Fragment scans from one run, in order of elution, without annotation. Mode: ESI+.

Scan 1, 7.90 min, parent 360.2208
strong (>30%): 319.194 337.205
medium (5-30%): 320.199
weak (<5%): 62.957 146.960 149.185 165.191 207.966 248.018 314.889 360.220

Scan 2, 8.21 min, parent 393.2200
strong (>30%): 329.177 347.187
medium (5-30%): 307.135 309.152 311.166 327.162 330.181
weak (<5%): 72.937 138.119 352.195

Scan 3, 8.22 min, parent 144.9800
strong (>30%): 121.966
medium (5-30%): 62.929 103.956
weak (<5%): 120.965 144.982

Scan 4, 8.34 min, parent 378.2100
strong (>30%): 335.167 337.182 355.193
medium (5-30%): 333.151 338.187 353.178 356.199
weak (<5%): 84.046 90.948 242.168 251.073 255.068 257.083 336.170

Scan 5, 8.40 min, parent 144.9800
strong (>30%): 121.966
medium (5-30%): 62.929 103.956
weak (<5%): 120.965 144.982

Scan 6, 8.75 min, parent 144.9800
strong (>30%): 121.966
medium (5-30%): 62.929 103.956
weak (<5%): 120.965 144.982

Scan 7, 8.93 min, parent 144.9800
strong (>30%): 121.966
medium (5-30%): 62.929 103.956
weak (<5%): 120.965 144.982

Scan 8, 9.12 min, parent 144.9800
strong (>30%): 121.966
medium (5-30%): 62.929 103.956
weak (<5%): 120.965 122.965 144.982

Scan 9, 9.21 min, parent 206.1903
strong (>30%): 115.964 206.190
medium (5-30%): 113.964 114.965 131.974 133.975 184.001
weak (<5%): 116.053 116.972 134.097 156.991 165.113 165.991

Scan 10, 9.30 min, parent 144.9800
strong (>30%): 121.966
medium (5-30%): 62.929 103.956
weak (<5%): 120.965 144.982

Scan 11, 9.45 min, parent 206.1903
strong (>30%): 115.964 206.190
medium (5-30%): 113.964 133.975
weak (<5%): 87.089 91.913 116.053 116.972 122.962 184.002

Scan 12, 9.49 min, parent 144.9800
strong (>30%): 121.966
medium (5-30%): 62.929 103.956
weak (<5%): 144.982

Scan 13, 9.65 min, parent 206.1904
strong (>30%): 115.964 206.190
medium (5-30%): 133.975 165.991 184.002
weak (<5%): 91.914 113.964 134.096

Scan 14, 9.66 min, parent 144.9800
strong (>30%): 121.966
medium (5-30%): 62.929 103.956
weak (<5%): 120.965 122.964 144.982

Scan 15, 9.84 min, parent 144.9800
strong (>30%): 121.966
medium (5-30%): 62.930 103.956 144.982

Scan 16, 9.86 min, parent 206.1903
strong (>30%): 115.964 206.191
medium (5-30%): 133.975 184.002
weak (<5%): 61.005 79.100 91.912 156.991

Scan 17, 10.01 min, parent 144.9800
strong (>30%): 121.966
medium (5-30%): 62.929 103.956

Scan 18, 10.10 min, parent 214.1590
strong (>30%): 214.159
medium (5-30%): 62.967 82.970 91.913 121.865 158.181

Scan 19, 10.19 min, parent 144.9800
strong (>30%): 121.966
medium (5-30%): 62.930 103.956
weak (<5%): 144.983

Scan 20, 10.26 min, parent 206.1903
strong (>30%): 115.964 206.190
medium (5-30%): 133.975
weak (<5%): 50.047 72.980 99.879 111.098 162.020 184.001

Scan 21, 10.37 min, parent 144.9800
strong (>30%): 121.966
medium (5-30%): 62.929 103.955
weak (<5%): 120.965 144.982

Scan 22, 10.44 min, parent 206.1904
strong (>30%): 115.964 206.190
medium (5-30%): 133.974
weak (<5%): 88.908 91.912 121.089 128.127 165.991 170.161 173.007 181.939 184.001

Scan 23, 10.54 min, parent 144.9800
strong (>30%): 121.966
medium (5-30%): 62.929 103.955

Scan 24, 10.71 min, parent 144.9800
strong (>30%): 121.966
medium (5-30%): 62.929 103.956
weak (<5%): 144.982

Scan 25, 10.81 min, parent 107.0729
strong (>30%): 107.073
medium (5-30%): 58.959

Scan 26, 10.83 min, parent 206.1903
strong (>30%): 115.964 206.190
medium (5-30%): 133.975
weak (<5%): 91.910 184.002 199.111 199.998

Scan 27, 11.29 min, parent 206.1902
strong (>30%): 115.964 206.190
medium (5-30%): 133.975
weak (<5%): 53.966 69.931 165.992 184.002

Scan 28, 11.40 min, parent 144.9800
strong (>30%): 121.966
medium (5-30%): 62.929 103.955
weak (<5%): 78.019

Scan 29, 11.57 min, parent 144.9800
strong (>30%): 121.966
medium (5-30%): 62.930 103.956
weak (<5%): 55.075 95.951 120.965 144.982

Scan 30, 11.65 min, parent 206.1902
strong (>30%): 115.964 206.190
medium (5-30%): 133.974 184.001
weak (<5%): 70.039 84.996 156.991 163.136

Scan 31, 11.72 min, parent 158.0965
strong (>30%): 158.096
medium (5-30%): 102.091
weak (<5%): 117.960 146.038

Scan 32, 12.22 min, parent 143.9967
strong (>30%): 84.960 120.024 121.966 122.019
medium (5-30%): 60.958 62.929 97.008 102.013 102.970 103.955 120.965 120.980
weak (<5%): 60.987 78.997 79.018 102.948

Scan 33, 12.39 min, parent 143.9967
strong (>30%): 84.960 120.024 122.019
medium (5-30%): 97.008 102.948 102.970 120.981 121.966
weak (<5%): 78.997 83.930 119.951 120.965 125.965 126.955

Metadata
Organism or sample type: Rattus norvegicus
Mass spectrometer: Q Exactive
Preparation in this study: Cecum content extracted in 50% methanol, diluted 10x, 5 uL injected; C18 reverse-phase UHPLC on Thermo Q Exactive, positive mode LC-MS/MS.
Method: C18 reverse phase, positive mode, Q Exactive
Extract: 50% MeOH
Setting: site NY
Material: cecum
Study: CMI - SEED - Cecum Metabolomics
